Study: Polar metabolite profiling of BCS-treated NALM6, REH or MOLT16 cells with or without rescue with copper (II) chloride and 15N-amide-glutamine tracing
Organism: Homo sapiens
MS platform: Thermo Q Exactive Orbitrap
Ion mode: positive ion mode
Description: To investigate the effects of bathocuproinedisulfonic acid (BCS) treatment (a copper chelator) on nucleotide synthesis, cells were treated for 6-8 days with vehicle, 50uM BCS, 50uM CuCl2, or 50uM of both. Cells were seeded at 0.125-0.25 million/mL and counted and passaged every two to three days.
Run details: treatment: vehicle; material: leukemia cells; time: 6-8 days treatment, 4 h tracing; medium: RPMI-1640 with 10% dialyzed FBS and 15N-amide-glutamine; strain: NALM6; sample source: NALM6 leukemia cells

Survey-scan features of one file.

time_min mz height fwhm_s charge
8.84 86.095 1.0e5 19 -
8.86 211.019 2.4e5 15 -
8.86 189.196 2.4e5 31 -
8.86 454.123 2.2e5 16 -
8.86 172.133 1.7e5 13 -
8.86 363.069 1.6e5 10 -
8.86 256.103 1.6e5 18 -
8.86 145.134 9.8e4 19 -
8.86 75.055 6.7e4 12 -
8.89 293.086 6.4e5 35 1
8.89 275.075 4.3e5 37 -
8.89 129.066 4.1e5 16 -
8.89 251.124 2.0e5 13 -
8.89 293.010 1.7e5 18 -
8.89 688.108 1.6e5 12 -
8.89 722.506 1.2e5 16 -
8.89 71.072 1.2e5 16 -
8.89 202.181 1.1e5 25 -
8.89 91.052 1.1e5 15 -
8.89 300.069 1.1e5 55 -
8.89 123.081 8.3e4 15 -
8.89 386.128 8.2e4 9 -
8.89 243.049 7.5e4 21 -
8.89 172.957 7.1e4 16 -
8.89 414.061 7.0e4 9 -
8.91 405.207 2.2e5 18 -
8.91 297.091 7.5e4 9 -
8.94 297.056 1.0e5 7 -
8.94 284.075 8.2e4 7 -
8.94 153.091 7.9e4 13 -
8.94 194.085 7.6e4 16 -
8.96 85.076 6.5e5 6 -
8.96 408.112 2.5e5 24 -
8.96 257.076 7.6e4 12 -
8.96 277.102 6.7e4 9 -
8.98 130.063 6.7e5 7 -
8.98 232.042 5.8e5 10 -
8.98 323.093 5.6e5 15 -
8.98 419.081 3.1e5 15 -
8.98 459.073 1.7e5 9 -
8.98 258.061 1.2e5 9 -
8.98 370.051 1.2e5 7 -
8.98 192.040 1.2e5 10 -
8.98 358.071 1.1e5 30 -
8.98 146.165 8.1e4 7 -
8.98 263.086 7.5e4 7 -
8.98 236.997 6.8e4 9 -
9.01 268.102 3.4e5 13 -
9.01 248.034 2.8e5 7 -
9.01 345.055 2.6e5 12 -
9.01 391.097 2.4e5 9 -
9.01 228.111 2.3e5 7 -
9.01 214.032 2.3e5 9 -
9.01 315.068 1.7e5 15 -
9.01 371.040 1.5e5 27 -
9.01 372.044 1.3e5 7 -
9.01 339.106 1.1e5 9 -
9.01 282.081 8.9e4 15 -
9.01 234.077 8.8e4 6 -
9.01 207.061 7.1e4 13 -
9.01 176.055 7.0e4 13 -
9.01 245.076 7.0e4 13 -
9.03 123.040 2.1e5 25 -
9.03 72.081 2.0e5 18 -
9.03 164.067 1.7e5 22 -
9.03 192.087 1.6e5 35 -
9.03 390.059 1.5e5 21 -
9.03 237.108 1.2e5 28 -
9.03 349.065 8.5e4 6 -
9.03 276.195 8.3e4 9 -
9.03 189.051 8.3e4 10 -
9.03 130.159 8.1e4 21 -
9.03 380.081 7.9e4 16 -
9.03 297.133 7.1e4 13 -
9.03 312.114 7.0e4 7 -
9.03 233.113 6.0e4 9 -
9.06 136.062 5.5e5 16 -
9.06 686.093 3.3e5 12 -
9.06 128.143 1.4e5 10 -
9.06 150.128 1.2e5 24 -
9.06 175.043 1.1e5 15 -
9.06 144.029 9.5e4 7 -
9.06 281.139 9.4e4 30 -
9.06 688.086 9.1e4 7 -
9.06 95.060 8.7e4 19 -
9.06 428.036 8.1e4 7 -
9.06 288.069 7.5e4 12 -
9.06 305.096 6.5e4 12 -
9.06 362.107 6.3e4 12 -
9.08 332.560 4.3e5 6 -
9.08 73.790 3.1e5 7 -
9.08 103.087 2.3e5 4 -
9.08 112.087 2.1e5 16 -
9.08 811.108 1.6e5 9 -
9.08 542.069 1.4e5 10 -
9.08 457.303 1.3e5 12 -
9.08 172.142 8.8e4 25 -
9.08 163.098 7.9e4 13 -
9.08 265.111 7.3e4 7 -
9.11 304.160 1.4e5 9 -
9.11 139.123 1.4e5 120 -
9.11 115.123 1.1e5 27 -
9.13 437.091 3.2e5 18 -
9.13 295.138 2.5e5 7 -
9.13 458.100 1.1e5 9 -
9.13 74.011 7.9e4 7 -
9.16 789.126 4.3e5 7 1
9.16 169.986 2.0e5 12 -
9.16 914.141 1.9e5 7 -
9.16 183.040 1.8e5 22 -
9.16 848.125 1.3e5 7 -
9.18 167.049 6.2e5 13 -
9.18 108.011 4.0e5 9 -
9.18 486.071 3.7e5 22 -
9.18 508.123 3.3e5 9 -
9.18 169.058 2.8e5 12 -
9.18 398.031 2.5e5 10 -
9.18 127.022 1.9e5 7 -
9.18 85.028 1.8e5 15 -
9.18 523.048 1.8e5 6 -
9.18 236.076 1.6e5 28 -
9.18 221.003 1.4e5 7 -
9.18 73.789 1.3e5 15 -
9.18 313.142 1.2e5 43 -
9.18 135.102 1.1e5 15 -
9.18 273.017 1.1e5 9 -
9.21 85.041 2.6e5 9 -
9.21 143.049 2.0e5 12 -
9.21 80.049 1.8e5 16 -
9.21 235.634 1.5e5 15 -
9.21 127.019 1.1e5 13 -
9.21 403.231 8.5e4 12 -
9.23 201.051 4.1e5 15 -
9.23 219.061 3.3e5 12 -
9.23 85.052 2.9e5 18 -
9.23 130.037 1.1e5 19 -
9.23 376.050 9.5e4 9 -
9.25 130.058 4.0e5 15 -
9.25 75.031 1.4e5 23 -
9.28 130.039 1.8e5 13 -
9.28 103.052 1.0e5 15 -
9.30 117.102 2.2e5 62 -
9.30 146.981 1.5e5 16 -
9.30 377.027 1.0e5 15 -
9.33 178.043 5.2e5 16 -
9.33 209.077 4.3e5 37 -
9.33 130.063 3.3e5 15 -
9.33 103.087 2.6e5 9 -
9.33 360.148 2.5e5 16 -
9.33 222.061 2.2e5 26 -
9.33 133.054 2.1e5 15 -
9.33 243.097 1.6e5 25 -
9.33 507.127 1.0e5 13 -
9.35 551.074 2.0e5 16 -
9.35 508.054 1.3e5 10 -
9.35 323.143 1.0e5 9 -
9.35 258.060 8.7e4 13 -
9.35 259.091 7.6e4 12 -
9.38 249.107 5.5e5 29 -
9.38 247.092 4.8e5 13 -
9.38 151.098 3.6e5 10 -
9.38 154.098 3.4e5 6 -
9.38 163.098 3.3e5 7 -
9.38 197.056 2.5e5 9 -
9.38 414.004 2.4e5 9 -
9.38 231.097 2.1e5 12 -
9.38 152.082 2.0e5 6 -
9.38 167.082 1.9e5 59 -
9.38 173.092 1.9e5 6 -
9.38 167.093 1.4e5 9 -
9.38 190.108 1.3e5 22 -
9.38 137.034 1.1e5 7 -
9.38 202.109 1.0e5 9 -
9.38 244.165 9.5e4 22 -
9.38 189.051 8.8e4 12 -
9.38 181.061 8.1e4 7 -
9.40 140.082 6.2e5 6 -
9.40 137.082 4.5e5 7 -
9.40 136.087 4.2e5 6 -
9.40 111.092 4.1e5 12 -
9.40 110.071 3.9e5 12 -
9.40 232.081 3.6e5 12 -
9.40 113.071 3.4e5 12 -
9.40 155.093 3.2e5 6 -
9.40 122.071 2.7e5 12 -
9.40 126.066 2.6e5 15 -
9.40 185.092 2.3e5 15 -
9.40 143.082 2.3e5 10 -
9.40 138.103 2.2e5 7 -
9.40 373.036 2.1e5 7 -
9.40 117.066 2.0e5 19 -
9.40 89.071 2.0e5 31 -
9.40 159.077 2.0e5 19 -
9.40 230.065 2.0e5 10 -
9.40 123.067 2.0e5 7 -
9.40 393.081 1.8e5 10 -
9.40 139.123 1.7e5 13 -
9.40 166.098 1.7e5 12 -
9.40 170.093 1.7e5 12 -
9.40 193.054 1.7e5 29 -
